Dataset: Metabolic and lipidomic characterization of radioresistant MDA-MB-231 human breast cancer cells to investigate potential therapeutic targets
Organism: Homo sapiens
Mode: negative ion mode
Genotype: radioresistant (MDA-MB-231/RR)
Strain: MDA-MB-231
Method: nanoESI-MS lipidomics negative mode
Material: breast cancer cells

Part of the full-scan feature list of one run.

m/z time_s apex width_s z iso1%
591.1 99 3.8e3 8 - -
605.0 99 2.9e3 8 - -
611.3 99 6.6e3 8 - -
592.1 99 5.6e3 6 - -
560.1 99 5.0e3 6 - -
791.5 99 3.1e3 5 - -
511.0 99 4.4e3 3 - -
589.9 99 4.3e3 3 - -
805.7 99 3.7e3 6 - -
1037.5 99 2.8e3 6 1 83
846.3 99 2.8e3 2 1 61
578.1 99 6.1e3 6 - -
614.0 99 4.6e3 3 - -
835.7 99 4.1e3 5 - -
790.4 99 6.1e3 12 - -
785.2 99 5.6e3 2 - -
809.6 99 4.3e3 19 - -
614.6 99 3.9e3 5 - -
549.0 99 3.3e3 9 - -
766.6 99 3.1e3 1 - -
1087.1 99 2.8e3 5 - -
595.1 99 6.1e3 10 - -
617.0 99 5.4e3 3 - -
538.7 99 4.0e3 2 - -
888.6 99 3.6e3 8 - -
762.6 99 3.3e3 5 - -
1064.3 99 3.0e3 5 - -
590.3 99 5.7e3 4 - -
774.5 99 4.1e3 8 - -
628.3 99 2.8e3 3 - -
1066.1 100 3.7e3 11 - -
579.3 100 3.4e3 2 - -
1062.5 100 3.2e3 13 - -
577.6 100 4.6e3 3 - -
540.0 100 3.3e3 12 - -
590.9 100 3.2e3 3 - -
1036.9 100 3.0e3 6 1 61
748.7 100 4.8e3 1 - -
593.3 100 4.2e3 3 - -
511.5 100 4.0e3 2 - -
806.5 100 3.7e3 8 - -
1068.7 100 3.6e3 2 - -
640.0 100 3.2e3 11 - -
648.3 100 2.9e3 3 1 50
1012.4 100 2.8e3 8 - -
656.0 100 2.7e3 2 - -
576.0 100 4.9e3 3 - -
718.3 100 4.7e3 1 - -
632.0 100 4.1e3 9 - -
719.7 100 4.1e3 2 - -
833.7 100 3.8e3 11 - -
776.8 100 3.3e3 1 1 69
558.9 100 6.3e3 7 - -
550.0 100 3.9e3 3 - -
836.7 100 3.4e3 1 - -
626.3 100 3.1e3 5 - -
533.2 100 3.1e3 3 - -
844.7 100 2.8e3 1 1 74
597.9 100 3.8e3 10 - -
551.1 100 3.5e3 6 - -
557.9 100 3.4e3 4 - -
810.9 100 3.3e3 4 - -
831.7 100 3.3e3 14 - -
746.5 100 3.1e3 8 - -
569.1 100 2.9e3 7 - -
762.1 100 2.9e3 2 - -
812.4 100 2.8e3 6 - -
1039.1 100 2.7e3 1 - -
582.3 100 6.3e3 11 - -
808.5 100 5.6e3 5 - -
834.4 100 4.6e3 7 - -
614.1 100 4.5e3 5 - -
597.2 100 4.0e3 10 - -
883.5 100 3.9e3 12 - -
581.0 100 3.7e3 7 - -
626.1 100 3.3e3 9 - -
639.9 100 3.0e3 2 - -
510.3 100 3.0e3 11 - -
631.6 100 3.0e3 12 - -
834.0 100 2.7e3 4 - -
719.5 100 4.8e3 7 - -
783.9 100 4.3e3 15 - -
820.5 100 3.5e3 5 - -
750.5 101 4.6e3 4 - -
611.6 101 4.4e3 3 - -
1059.8 101 3.1e3 5 - -
630.1 101 3.0e3 5 - -
634.9 101 3.0e3 16 - -
644.0 101 2.9e3 4 - -
641.3 101 2.9e3 3 - -
835.6 101 4.9e3 6 - -
579.0 101 4.8e3 5 - -
596.7 101 4.2e3 1 - -
589.9 101 3.9e3 4 - -
552.4 101 3.9e3 4 - -
745.6 101 3.6e3 7 - -
1070.4 101 2.9e3 1 - -
810.2 101 5.0e3 13 - -
552.0 101 4.4e3 9 - -
540.4 101 3.8e3 5 - -
